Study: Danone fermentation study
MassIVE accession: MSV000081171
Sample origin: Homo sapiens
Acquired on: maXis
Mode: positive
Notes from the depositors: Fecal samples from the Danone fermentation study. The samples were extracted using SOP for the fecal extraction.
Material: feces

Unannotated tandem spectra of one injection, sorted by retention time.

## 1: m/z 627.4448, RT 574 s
81.0314=0.883
117.0912=0.825
157.1227=0.782
175.1330=0.417
186.1248=1.000
190.9017=0.893
215.1443=0.583
233.1737=0.506
244.1686=0.457
247.8320=0.746
248.1666=0.417
267.1795=0.920
273.1898=0.433
305.8706=0.650
313.1968=0.472
325.2183=0.604
389.2498=0.733
438.2901=0.454
447.2917=0.583
505.3423=0.920
563.3796=0.469
621.4250=0.562

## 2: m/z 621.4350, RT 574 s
81.0313=0.599
99.0798=0.401
117.0907=0.483
186.1246=0.545
247.8321=0.496
267.1762=0.365
273.1881=0.324
302.2054=0.365
313.1992=0.429
351.2262=0.447
380.2492=0.650
389.2576=0.673
409.2664=0.455
409.7696=0.306
438.2925=0.316
447.2919=0.668
467.3113=0.401
496.3321=0.404
505.3314=0.314
563.3701=0.373
619.3705=1.000
619.4223=0.380

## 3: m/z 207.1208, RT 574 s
83.0625=0.032
84.0466=0.050
89.0634=0.024
107.0612=0.016
122.0428=0.018
124.0871=0.138
125.0583=0.016
148.0873=0.359
149.0858=0.026
160.0848=0.015
165.1146=0.606
166.0954=0.113
166.1128=0.072
167.0874=0.013
167.1040=0.016
207.1247=1.000

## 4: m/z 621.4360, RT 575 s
99.0807=0.456
117.0905=0.585
137.1042=0.230
215.1440=0.259
233.1717=0.226
244.1658=0.322
247.8300=0.420
248.1625=0.395
267.1777=0.661
273.1880=0.339
302.2090=0.391
351.2267=0.285
380.2534=0.250
389.2509=0.420
409.2692=0.367
447.2947=0.330
467.8157=0.278
505.3344=0.372
563.3766=0.287
619.0829=0.228
619.3700=1.000
619.4318=0.283

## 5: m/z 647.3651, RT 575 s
81.0317=0.063
117.0959=0.063
174.9957=0.038
255.2323=0.039
277.0513=0.034
291.2173=0.035
302.8255=0.052
336.7307=0.039
337.1049=1.000
338.1082=0.062
351.2271=0.040
359.1805=0.039
390.1706=0.041
474.8105=0.039
487.3153=0.035
499.1931=0.030
535.3380=0.043
587.5485=0.041
592.0391=0.036
629.4309=0.046
645.4561=0.045
647.3673=0.685

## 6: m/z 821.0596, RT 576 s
99.0803=0.056
133.0987=0.051
157.1204=0.086
190.9048=0.053
213.1067=0.049
215.1641=0.059
261.1227=0.050
295.7622=0.053
337.1049=0.090
338.1083=0.049
764.1797=0.104
764.5220=0.104
764.8546=0.053
772.7772=0.050
797.5533=0.143
798.0471=0.078
799.5452=0.053
817.5652=0.062
818.0735=0.199
818.5847=0.255
819.0641=0.139
821.0558=1.000

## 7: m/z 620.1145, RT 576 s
99.0786=0.437
117.0894=1.000
157.1003=0.414
166.1295=0.361
175.1332=0.643
186.1261=0.388
244.1649=0.837
247.8286=0.521
248.1635=0.498
267.1742=0.848
331.2297=0.411
351.2213=0.369
389.2621=0.734
390.2632=0.373
409.2678=0.456
438.2833=0.472
447.2941=0.620
467.3058=0.646
496.3230=0.426
505.3354=0.578
563.3843=0.468
617.4061=0.365

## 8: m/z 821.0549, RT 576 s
99.0797=0.069
115.0748=0.048
157.1267=0.054
175.1321=0.072
206.1402=0.132
215.1667=0.110
233.1783=0.041
235.1681=0.064
261.7149=0.042
264.1843=0.055
313.2010=0.042
318.1892=0.041
337.1036=0.079
764.5329=0.113
765.5176=0.046
768.5408=0.082
797.5502=0.119
798.0588=0.063
818.0759=0.216
818.5825=0.221
819.0768=0.210
821.0583=1.000

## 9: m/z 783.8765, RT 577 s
81.0316=0.064
87.0448=0.141
99.0782=0.089
101.0946=0.045
117.0930=0.079
175.1328=0.045
233.1829=0.044
254.1867=0.053
341.1958=0.047
342.2245=0.065
351.2380=0.063
394.7418=0.047
670.5867=0.051
776.8929=0.060
780.5261=0.093
781.1959=0.154
781.5369=0.162
781.7799=0.053
781.8839=0.202
782.0438=0.047
782.2087=0.243
783.8694=1.000

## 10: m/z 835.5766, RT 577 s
81.0304=0.086
87.0457=0.118
99.0832=0.086
157.1226=0.139
175.1335=0.121
206.1473=0.091
244.1680=0.093
337.1023=0.180
338.0987=0.074
467.8024=0.070
525.3423=0.069
525.8457=0.085
554.3820=0.115
583.8907=0.073
782.8497=0.124
783.1806=0.115
783.5226=0.111
784.1951=0.092
831.7644=0.080
833.1181=0.072
833.6060=0.340
835.5727=1.000

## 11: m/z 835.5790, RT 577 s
81.0325=0.055
99.0794=0.121
101.0981=0.057
175.1326=0.120
186.1240=0.072
215.1535=0.053
293.1979=0.070
331.2265=0.055
337.1073=0.113
389.2505=0.084
409.2793=0.083
409.7634=0.069
467.2960=0.058
496.8268=0.054
583.3870=0.085
642.4357=0.054
783.5320=0.084
783.8691=0.057
783.9691=0.057
833.1039=0.217
833.5981=0.231
835.5793=1.000

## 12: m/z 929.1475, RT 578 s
81.0301=0.311
87.0439=1.000
117.0905=0.478
273.1805=0.346
389.2518=0.319
447.3011=0.475
505.3329=0.364
506.3293=0.235
563.3766=0.456
621.4201=0.488
679.4583=0.568
737.4923=0.391
795.5453=0.707
796.5410=0.272
853.5914=0.296
907.6155=0.580
908.1230=0.456
911.6291=0.280
920.6562=0.245
925.6599=0.301
926.6821=0.425
927.1789=0.253

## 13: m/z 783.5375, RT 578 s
81.0312=0.102
87.0450=0.167
117.0908=0.061
175.1302=0.079
186.1247=0.056
215.1445=0.053
258.1542=0.051
371.2463=0.068
389.2509=0.045
438.2927=0.082
445.2267=0.051
466.8000=0.041
505.3531=0.053
530.3519=0.045
612.9173=0.053
657.4507=0.048
733.4691=0.043
780.4427=0.051
781.2075=0.051
781.5321=0.280
781.8860=0.209
783.5363=1.000

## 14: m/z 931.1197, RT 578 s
81.0287=0.051
87.0442=0.142
157.1247=0.048
203.1255=0.037
447.2924=0.050
505.3435=0.054
563.3788=0.088
621.4171=0.054
679.4540=0.071
737.5014=0.098
795.5402=0.084
853.5786=0.062
907.6170=0.060
908.1248=0.061
908.6189=0.048
926.6964=0.036
927.1772=0.040
928.1413=0.247
928.6421=0.284
929.0783=0.053
929.1630=0.409
931.1228=1.000

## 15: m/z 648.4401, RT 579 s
81.0327=0.029
117.0715=0.026
186.1225=0.028
233.1748=0.038
249.0441=0.023
302.7021=0.025
302.8189=0.023
337.1043=1.000
338.1070=0.114
398.2780=0.023
413.2712=0.028
428.2773=0.023
438.3041=0.025
503.3130=0.025
505.3307=0.022
524.3444=0.027
603.4183=0.029
645.4494=0.026
646.4208=0.022
646.4763=0.023
646.9277=0.028
648.4432=0.426

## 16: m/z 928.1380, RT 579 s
81.0322=0.102
87.0435=0.357
117.0899=0.323
175.1339=0.092
313.1954=0.078
319.2178=0.083
371.2402=0.075
447.2895=0.103
487.3158=0.073
563.3737=0.143
621.4114=0.154
679.4565=0.096
680.4633=0.094
737.4927=0.141
795.5460=0.166
878.6066=0.079
907.6230=0.433
908.1198=0.241
908.6323=0.167
924.0168=0.183
926.1633=0.078
928.1428=1.000

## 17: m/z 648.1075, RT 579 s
81.0309=0.021
87.0426=0.031
117.0903=0.054
186.1218=0.032
197.1182=0.022
233.1738=0.046
244.1641=0.028
247.8283=0.031
305.8688=0.024
324.8815=0.021
337.0374=0.030
337.1042=1.000
338.1112=0.072
389.2558=0.033
487.3261=0.029
505.3430=0.032
542.3628=0.030
646.4380=0.030
648.1097=0.621

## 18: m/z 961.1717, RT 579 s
87.0439=0.081
115.0740=0.035
117.0905=0.094
214.9996=0.036
233.1693=0.035
293.2043=0.045
313.2017=0.041
337.1022=0.034
563.3672=0.038
792.5992=0.093
793.6069=0.076
795.5410=0.067
931.6251=0.041
956.9865=0.059
957.1356=0.038
957.1876=0.042
957.6735=0.095
958.1860=0.125
958.7125=0.090
959.2090=0.212
959.6504=0.405
961.1669=1.000

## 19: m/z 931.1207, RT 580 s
87.0428=0.104
115.0791=0.014
117.0913=0.025
175.1343=0.016
258.1645=0.018
389.2702=0.016
417.2563=0.014
447.2986=0.017
475.2854=0.018
505.3367=0.015
680.4673=0.014
795.5449=0.016
796.5416=0.016
907.6177=0.068
908.1220=0.085
908.6255=0.046
909.1321=0.020
911.6136=0.015
928.1417=0.138
928.6465=0.198
929.1516=0.199
931.1212=1.000

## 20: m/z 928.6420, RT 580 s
87.0431=0.463
117.0906=0.153
200.1147=0.078
203.1265=0.137
233.1766=0.074
329.1949=0.070
447.3163=0.104
533.3333=0.088
563.3755=0.164
679.4620=0.147
805.5281=0.072
853.5804=0.091
878.6101=0.084
907.6260=0.429
908.1221=0.431
908.6265=0.194
924.0109=0.155
925.0152=0.077
925.6555=0.259
926.1673=0.253
926.6458=0.136
928.6468=1.000

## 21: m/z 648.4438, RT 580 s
81.0287=0.034
117.0920=0.036
186.1153=0.026
209.1386=0.030
247.8321=0.056
248.1620=0.037
273.1857=0.048
285.8544=0.031
303.2154=0.024
313.1944=0.042
337.1030=0.823
338.1056=0.152
342.2214=0.025
351.2311=0.037
380.2522=0.033
429.2806=0.044
448.2995=0.037
623.6342=0.026
646.4672=0.025
646.7923=0.027
646.9291=0.049
648.4412=1.000

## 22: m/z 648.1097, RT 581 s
81.0337=0.035
108.0891=0.036
117.0899=0.040
175.1300=0.033
186.1263=0.130
215.1407=0.026
244.1659=0.061
247.8316=0.044
305.8690=0.028
311.2155=0.031
325.2181=0.027
337.1050=0.688
338.1100=0.100
409.2645=0.037
429.2770=0.028
447.2845=0.027
505.3333=0.042
621.4144=0.031
641.4443=0.031
646.4130=0.033
646.4523=0.041
648.1078=1.000

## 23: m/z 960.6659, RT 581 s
117.0933=0.028
133.0911=0.019
175.1340=0.057
337.1048=0.035
505.3452=0.018
621.4224=0.021
679.4601=0.027
680.4570=0.022
719.5095=0.018
737.4877=0.026
738.5064=0.019
795.5366=0.030
853.5842=0.025
911.6364=0.024
930.6207=0.028
956.9871=0.019
957.1770=0.038
957.3253=0.022
957.6743=0.051
958.1782=0.107
958.6940=0.130
960.6658=1.000

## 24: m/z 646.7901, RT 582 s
81.0330=0.107
87.0438=0.089
99.0793=0.113
115.0764=0.126
117.0892=0.346
157.1059=0.116
175.1333=0.192
215.1439=0.209
233.1766=0.165
244.1667=0.169
267.1814=0.128
267.8445=0.141
284.8813=0.088
302.2039=0.088
337.1052=1.000
389.2701=0.146
447.2980=0.089
458.3041=0.091
554.8697=0.094
563.3736=0.150
621.4119=0.172
646.7924=0.195

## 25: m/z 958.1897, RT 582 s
87.0450=0.164
99.0828=0.071
117.0913=0.187
157.1221=0.157
190.8987=0.082
233.1801=0.110
447.2912=0.145
505.3408=0.104
563.3842=0.264
621.4141=0.104
621.4410=0.083
679.4540=0.126
737.5070=0.182
793.5041=0.077
795.5426=0.212
853.5871=0.149
873.0734=0.074
911.6317=0.119
950.6846=0.085
955.6802=0.119
956.1979=0.092
958.1898=1.000

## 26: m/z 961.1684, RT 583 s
117.0921=0.023
157.1228=0.016
175.1342=0.021
215.1503=0.010
337.1099=0.015
389.2653=0.010
447.2957=0.017
505.3329=0.011
563.3763=0.012
621.4216=0.022
679.4732=0.015
737.5009=0.017
795.5400=0.014
853.5869=0.023
911.6257=0.010
957.1758=0.039
957.6877=0.031
958.1865=0.177
958.6893=0.175
959.1933=0.119
959.6637=0.163
961.1674=1.000

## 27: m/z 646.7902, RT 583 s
81.0302=0.139
99.0802=0.228
115.0759=0.129
117.0905=0.264
175.1287=0.117
186.1255=0.108
215.1483=0.112
233.1715=0.132
247.8306=0.134
271.1508=0.129
306.2142=0.136
337.1030=1.000
338.0996=0.130
389.2488=0.227
409.2644=0.213
447.2941=0.150
467.3201=0.135
505.3361=0.234
525.3543=0.136
563.3845=0.117
621.4146=0.126
646.7874=0.193

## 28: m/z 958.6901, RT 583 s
99.0783=0.065
117.0897=0.219
175.1356=0.106
244.1657=0.077
309.2392=0.073
447.2879=0.106
505.3372=0.083
563.3854=0.147
564.3768=0.068
621.4152=0.182
679.4506=0.199
680.4612=0.066
737.5036=0.193
853.5819=0.159
854.5911=0.126
872.6013=0.078
911.6337=0.104
912.6362=0.079
952.8352=0.067
956.2119=0.191
957.1899=0.232
958.6942=1.000

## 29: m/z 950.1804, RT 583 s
99.0847=0.384
117.0909=1.000
157.1232=0.334
159.1349=0.300
175.1303=0.462
233.1743=0.766
244.1663=0.897
273.1847=0.531
302.2042=0.394
331.2308=0.441
389.2708=0.337
447.2956=0.609
505.3326=0.288
563.3721=0.356
621.4207=0.334
679.4595=0.538
737.4958=0.347
911.6362=0.319
945.6481=0.712
946.1436=0.966
946.6465=0.653
947.1472=0.322

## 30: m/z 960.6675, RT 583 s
99.0794=0.022
115.0722=0.012
117.0901=0.024
157.1194=0.012
175.1345=0.016
233.1765=0.013
389.2547=0.012
447.2943=0.011
505.3420=0.017
563.3718=0.025
621.4231=0.028
679.4634=0.024
737.5125=0.022
738.5002=0.012
795.5426=0.023
853.5856=0.013
957.1833=0.015
957.6654=0.022
958.1869=0.121
958.5948=0.015
958.6902=0.167
960.6664=1.000

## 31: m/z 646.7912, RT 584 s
81.0326=0.108
99.0788=0.134
117.0902=0.300
186.1239=0.120
215.1440=0.108
233.1764=0.098
244.1648=0.118
267.1757=0.159
273.1870=0.179
287.1962=0.092
305.8758=0.094
331.2192=0.101
337.1034=1.000
438.2896=0.099
447.2969=0.206
496.3255=0.103
561.3600=0.098
563.3746=0.101
583.3978=0.097
621.4255=0.147
641.1131=0.122
646.7963=0.118

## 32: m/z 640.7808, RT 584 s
81.0319=0.438
99.0798=0.420
115.0747=0.330
117.0909=0.673
175.1347=0.839
186.1248=0.851
215.1462=0.476
233.1769=0.405
244.1675=0.360
247.8321=0.470
267.1814=0.485
273.1868=0.637
325.1972=0.467
389.2546=0.307
409.2698=0.688
438.2896=0.348
447.2895=0.619
505.3388=0.485
563.3718=0.393
638.4296=1.000
638.7574=0.366
639.1000=0.366

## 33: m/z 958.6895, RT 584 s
87.0452=0.143
99.0804=0.217
117.0911=0.203
175.1330=0.136
233.1727=0.113
331.2164=0.119
337.1043=0.097
447.2921=0.150
505.3391=0.208
506.3376=0.101
563.3787=0.125
621.4200=0.148
622.4257=0.174
679.4546=0.236
680.4586=0.144
737.4904=0.183
795.5369=0.162
796.5449=0.196
853.5779=0.198
911.6410=0.114
956.2118=0.184
958.6941=1.000

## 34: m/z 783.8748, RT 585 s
87.0428=0.124
99.0813=0.054
117.0898=0.065
175.1271=0.031
305.8784=0.031
363.9132=0.036
365.1361=0.036
383.2687=0.061
389.2613=0.042
447.2896=0.056
467.3128=0.062
554.8675=0.047
563.3795=0.055
679.4486=0.055
737.5064=0.038
738.4996=0.031
780.5290=0.039
781.2056=0.093
781.5380=0.078
781.8873=0.106
782.2220=0.199
783.8766=1.000

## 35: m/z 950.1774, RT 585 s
101.0956=0.405
117.0909=0.901
157.1219=0.353
175.1352=0.919
186.1228=0.611
215.1469=0.901
233.1756=0.823
244.1675=0.795
273.1866=0.854
291.2151=0.359
302.2097=0.597
331.2308=0.375
418.2928=0.366
447.3001=0.399
505.3302=0.557
563.3795=0.440
621.4244=0.359
679.4669=0.565
737.5074=0.375
945.6364=0.638
946.1421=1.000
946.6524=0.812

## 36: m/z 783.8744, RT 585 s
87.0433=0.125
117.0909=0.051
157.1180=0.048
186.1251=0.052
267.1781=0.042
305.8684=0.043
331.2092=0.043
389.2494=0.079
438.2854=0.045
438.7993=0.037
467.3131=0.040
467.8196=0.033
496.3262=0.055
496.8296=0.046
554.3731=0.041
679.4598=0.050
737.4965=0.035
781.2106=0.065
781.5459=0.096
781.8890=0.122
782.2159=0.208
783.8779=1.000

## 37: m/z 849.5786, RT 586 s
87.0426=0.049
101.0697=0.038
115.0741=0.039
158.9923=0.038
175.1191=0.041
190.9025=0.055
319.9313=0.040
371.2383=0.051
445.2861=0.039
452.8112=0.048
803.2816=0.056
805.5207=0.046
806.5418=0.064
807.9973=0.260
808.9890=0.126
826.5813=0.082
845.0940=0.043
846.5932=0.103
847.0988=0.332
847.6014=0.257
847.9965=0.049
849.5761=1.000

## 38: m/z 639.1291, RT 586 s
81.0309=0.706
99.0786=0.342
117.0905=0.750
137.1078=0.301
186.1268=0.376
233.1758=0.393
244.1639=0.696
247.8283=0.745
273.1856=0.385
286.8571=0.333
351.2359=0.287
380.2464=0.554
389.2530=0.272
409.2704=0.696
438.2881=1.000
438.7913=0.400
447.2984=0.460
467.3036=0.304
505.3328=0.349
525.3535=0.405
563.3762=0.275
637.1865=0.275

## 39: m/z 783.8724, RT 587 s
81.0310=0.028
87.0433=0.039
101.0960=0.025
117.0899=0.033
175.1351=0.026
233.1730=0.033
273.1860=0.031
325.2192=0.046
429.2814=0.026
438.2856=0.042
467.3143=0.027
496.3257=0.031
525.3530=0.030
554.3702=0.033
563.3815=0.028
737.5119=0.027
780.5603=0.039
781.1992=0.040
781.5408=0.064
781.8834=0.206
782.2224=0.218
783.8747=1.000

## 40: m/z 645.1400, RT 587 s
81.0310=0.446
117.0918=0.604
157.1224=0.407
175.1348=0.559
186.1248=0.417
215.1449=0.543
244.1648=0.599
247.8297=0.855
267.1758=0.546
302.2032=0.423
305.8750=0.779
325.2226=0.543
380.2437=0.407
389.2523=0.989
409.2658=0.722
447.2886=1.000
467.3098=0.554
467.8135=0.430
505.3328=0.732
621.4204=0.543
622.4207=0.483
641.4438=0.438

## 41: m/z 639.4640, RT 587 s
99.0808=0.476
117.0927=0.483
175.1317=0.346
186.1239=0.397
247.8297=1.000
273.1838=0.450
331.2184=0.243
371.2438=0.266
380.2466=0.541
389.2529=0.256
409.2673=0.773
429.2791=0.247
438.2910=0.423
438.7935=0.277
447.2900=0.702
467.3135=0.259
496.3313=0.259
505.3374=0.356
525.3511=0.256
563.3753=0.259
564.3843=0.310
621.4261=0.305

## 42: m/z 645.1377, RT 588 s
81.0309=0.537
87.0436=0.521
117.0901=0.820
175.1339=0.600
186.1243=0.583
215.1467=0.610
233.1759=0.463
244.1643=0.504
247.8309=0.907
248.1655=0.436
267.1787=1.000
273.1904=0.582
286.8586=0.490
325.2180=0.537
389.2576=0.467
409.2693=0.515
447.2942=0.724
505.3323=0.565
563.3739=0.706
621.4164=0.547
640.7822=0.497
641.1155=0.418

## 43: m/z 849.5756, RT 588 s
157.1214=0.069
177.1189=0.058
296.1955=0.039
313.1959=0.050
337.0987=0.052
365.1318=0.046
655.9872=0.045
661.4513=0.055
719.4687=0.040
805.5338=0.040
807.9996=0.426
809.0009=0.084
817.5649=0.042
826.5760=0.048
827.0831=0.071
845.5831=0.085
846.5662=0.067
847.0925=0.228
847.5361=0.048
847.5928=0.228
847.9380=0.051
849.5762=1.000

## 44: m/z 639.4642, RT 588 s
99.0784=0.410
175.1315=0.384
186.1237=0.519
215.1455=0.333
244.1650=0.439
247.8303=0.717
248.1685=0.764
267.1786=0.555
273.1815=0.360
302.2101=0.469
325.2147=0.336
389.2496=0.531
409.2654=0.322
409.7771=0.304
438.2900=0.649
438.7945=0.699
447.2950=1.000
467.3071=0.590
505.3338=0.389
525.3485=0.472
563.3845=0.419
637.1832=0.313

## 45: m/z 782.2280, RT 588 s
87.0447=0.514
117.0911=0.310
175.1328=0.253
215.1676=0.190
233.1750=0.245
235.1614=0.188
264.1873=0.231
380.2409=0.201
467.3056=0.266
496.8301=0.220
505.3445=0.280
525.3450=0.179
583.3824=0.209
583.9053=0.234
621.4197=0.361
679.4600=0.182
693.9924=0.226
737.4976=0.283
778.5260=0.334
779.5243=0.370
780.5588=0.427
782.2228=1.000

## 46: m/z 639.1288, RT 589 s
99.0813=0.705
117.0908=1.000
175.1340=0.486
186.1275=0.479
215.1480=0.561
233.1752=0.619
247.8286=0.745
248.1636=0.518
267.1798=0.388
273.1851=0.410
302.2065=0.471
337.1018=0.414
380.2462=0.536
389.2492=0.856
409.2721=0.716
438.2893=0.626
438.7920=0.500
447.2923=0.615
467.3143=0.619
496.3250=0.450
563.3771=0.460
621.4208=0.378

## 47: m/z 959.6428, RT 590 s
87.0446=0.139
99.0813=0.062
447.2948=0.042
505.3337=0.055
563.3758=0.083
564.3764=0.036
621.4199=0.067
679.4587=0.078
737.4995=0.073
738.5117=0.041
795.5442=0.052
853.5849=0.048
912.6338=0.035
936.6367=0.081
937.1383=0.104
937.6371=0.063
955.7018=0.068
956.2161=0.036
956.7144=0.041
957.1602=0.243
957.6641=0.305
959.6427=1.000

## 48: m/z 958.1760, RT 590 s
87.0449=0.213
117.0931=0.121
175.1335=0.147
389.2534=0.241
447.2906=0.086
505.3336=0.205
563.3849=0.159
621.4160=0.126
622.4250=0.101
679.4584=0.152
680.4640=0.165
737.5081=0.223
738.5036=0.096
795.5475=0.140
853.5862=0.191
936.6393=0.178
937.1507=0.215
955.1855=0.089
955.6696=0.129
955.7171=0.144
956.2184=0.083
958.1859=1.000

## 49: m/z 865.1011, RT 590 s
157.1210=0.071
190.9030=0.074
224.1682=0.051
339.8548=0.051
358.8267=0.070
365.1248=0.076
648.7831=0.051
817.5543=0.055
841.9036=0.051
860.5115=0.057
860.5746=0.063
860.9335=0.157
861.2572=0.149
861.5891=0.120
861.9039=0.074
862.1180=0.133
862.2032=0.074
862.3355=0.071
862.6296=0.185
863.1370=0.059
863.5673=0.282
865.1030=1.000

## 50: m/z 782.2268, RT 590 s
87.0432=0.279
99.0788=0.305
115.0723=0.271
233.1748=0.237
273.1844=0.229
329.1917=0.205
364.2561=0.197
409.2768=0.279
438.7942=0.324
447.2892=0.305
496.3433=0.200
525.8510=0.205
612.4288=0.205
621.4127=0.197
622.4335=0.195
679.4600=0.232
680.4719=0.337
737.5078=0.305
778.5381=0.224
779.5109=0.260
780.2329=0.258
782.2218=1.000

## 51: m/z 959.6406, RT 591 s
87.0438=0.080
99.0820=0.034
117.0906=0.035
203.1265=0.025
233.1767=0.032
447.2971=0.026
505.3285=0.024
563.3832=0.035
679.4598=0.036
737.4970=0.040
795.5436=0.046
853.5840=0.043
854.5868=0.032
936.6318=0.046
937.1375=0.060
937.6461=0.024
938.1477=0.030
955.7021=0.050
956.2062=0.036
957.1702=0.262
957.6647=0.300
959.6406=1.000

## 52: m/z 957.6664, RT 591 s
87.0448=0.491
117.0893=0.103
186.1223=0.102
313.2001=0.141
447.2931=0.245
503.3219=0.091
505.3374=0.108
563.3807=0.273
621.4181=0.158
622.4109=0.095
679.4632=0.280
680.4646=0.092
737.5040=0.186
795.5422=0.194
853.5760=0.160
911.6364=0.093
936.6407=0.182
937.1415=0.154
937.6418=0.188
938.1414=0.096
955.6990=0.271
957.6685=1.000

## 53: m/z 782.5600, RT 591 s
81.0293=0.449
87.0438=0.423
99.0789=0.416
117.0919=0.387
157.1223=0.595
175.1323=0.577
313.2025=0.412
409.2699=0.369
447.2931=0.755
467.3186=0.343
467.8130=0.321
496.3292=0.500
563.3783=0.431
612.4176=0.328
679.4561=0.354
699.4832=0.405
737.4995=0.394
777.2066=0.288
779.5077=0.715
780.5088=0.369
780.5707=0.628
782.5615=1.000

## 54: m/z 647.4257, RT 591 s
81.0309=0.127
87.0426=0.140
101.0969=0.131
117.0905=0.129
157.1203=0.139
233.1756=0.124
247.8295=0.135
267.1793=0.229
305.8722=0.137
313.1999=0.147
325.2206=0.123
337.1035=1.000
338.1105=0.110
389.2522=0.112
409.2665=0.232
429.2829=0.101
438.2980=0.139
447.2956=0.259
505.3353=0.111
563.3745=0.160
621.4187=0.160
647.4241=0.952

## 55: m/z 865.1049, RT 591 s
99.0823=0.082
117.0924=0.050
135.1140=0.053
157.1206=0.066
337.1002=0.044
365.1363=0.111
785.5223=0.048
787.0397=0.054
787.4160=0.056
787.5526=0.051
841.5864=0.050
860.9008=0.064
860.9454=0.068
861.2485=0.088
861.6758=0.055
861.7697=0.050
861.9390=0.045
862.1273=0.164
862.6193=0.159
863.1267=0.048
863.5809=0.154
865.0999=1.000

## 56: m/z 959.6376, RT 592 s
87.0444=0.053
117.0900=0.044
175.1334=0.034
233.1742=0.024
447.2950=0.024
505.3355=0.041
506.3401=0.026
563.3766=0.036
621.4117=0.055
679.4601=0.046
737.5021=0.029
853.5889=0.034
911.6152=0.032
936.6462=0.072
937.1333=0.049
937.6472=0.044
938.1548=0.032
955.6984=0.043
956.7043=0.034
957.1683=0.345
957.6628=0.333
959.6411=1.000

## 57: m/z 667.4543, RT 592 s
115.0721=0.053
200.1222=0.060
206.1394=0.066
215.1647=0.052
244.1647=0.060
247.8336=0.047
264.2753=0.048
265.1812=0.050
282.2767=0.058
311.2917=0.081
337.1015=0.049
365.1288=0.060
380.2472=0.107
413.0002=0.054
439.3051=0.050
648.4382=0.054
648.7756=0.053
652.6257=0.078
664.4396=0.099
665.5698=0.065
665.7748=0.102
667.4554=1.000

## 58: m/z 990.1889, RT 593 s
175.1358=0.050
203.1342=0.042
233.1673=0.042
243.1618=0.041
337.1058=0.066
366.1411=0.043
371.1752=0.041
389.2583=0.042
641.9417=0.048
679.4724=0.047
903.0241=0.042
960.1325=0.087
960.6539=0.151
961.1465=0.043
986.2080=0.048
987.1941=0.094
987.2338=0.112
987.7173=0.189
988.1695=0.091
988.2380=0.108
988.6804=0.542
990.1887=1.000

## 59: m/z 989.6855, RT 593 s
157.1048=0.022
173.0506=0.023
186.1202=0.024
291.2286=0.024
365.1410=0.049
561.3619=0.038
738.5208=0.024
854.5856=0.026
902.0856=0.025
902.5975=0.041
902.6636=0.029
903.1480=0.036
921.0482=0.025
959.5865=0.031
960.6604=0.065
961.1560=0.028
986.1959=0.061
986.6993=0.069
987.2098=0.121
987.7068=0.165
988.1558=0.031
989.6874=1.000

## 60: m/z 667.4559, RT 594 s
81.0310=0.038
117.0909=0.080
175.1328=0.056
186.1216=0.085
215.1467=0.064
233.1782=0.072
273.1865=0.030
285.8442=0.045
305.8752=0.063
325.2035=0.039
331.2238=0.032
383.2748=0.033
389.2392=0.037
438.2794=0.032
447.2943=0.041
505.3289=0.036
554.8718=0.043
563.3672=0.036
621.4182=0.034
665.4686=0.053
665.8000=0.073
667.4546=1.000

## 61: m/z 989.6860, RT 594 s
87.0430=0.030
117.0899=0.040
175.1332=0.061
329.1908=0.029
337.0959=0.032
389.2486=0.045
621.4224=0.043
679.4663=0.039
737.5099=0.027
783.7938=0.030
795.5526=0.037
853.5756=0.035
931.2842=0.029
959.6406=0.032
960.1266=0.052
960.6470=0.028
961.1573=0.048
986.1401=0.027
986.6966=0.031
987.2009=0.241
987.7141=0.156
989.6866=1.000

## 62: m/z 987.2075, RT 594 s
87.0433=0.490
157.1127=0.174
175.1246=0.138
226.9731=0.166
418.2869=0.130
447.2939=0.368
505.3371=0.206
563.3797=0.150
585.4006=0.130
621.4242=0.352
680.4641=0.209
738.5415=0.166
783.5385=0.277
795.5312=0.206
903.0865=0.198
920.9608=0.134
965.6550=0.182
966.1725=0.229
970.6658=0.130
984.7229=0.257
985.2234=0.174
987.2064=1.000

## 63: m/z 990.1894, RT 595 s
117.0895=0.031
175.1318=0.021
215.1554=0.021
371.2321=0.021
490.2436=0.018
563.3783=0.018
621.4128=0.028
679.4509=0.027
737.4958=0.023
795.5093=0.022
814.1107=0.018
902.5828=0.021
902.6212=0.021
903.6008=0.023
960.1591=0.023
986.1871=0.021
986.6882=0.049
987.2109=0.135
987.7182=0.168
988.2216=0.106
988.6758=0.238
990.1907=1.000
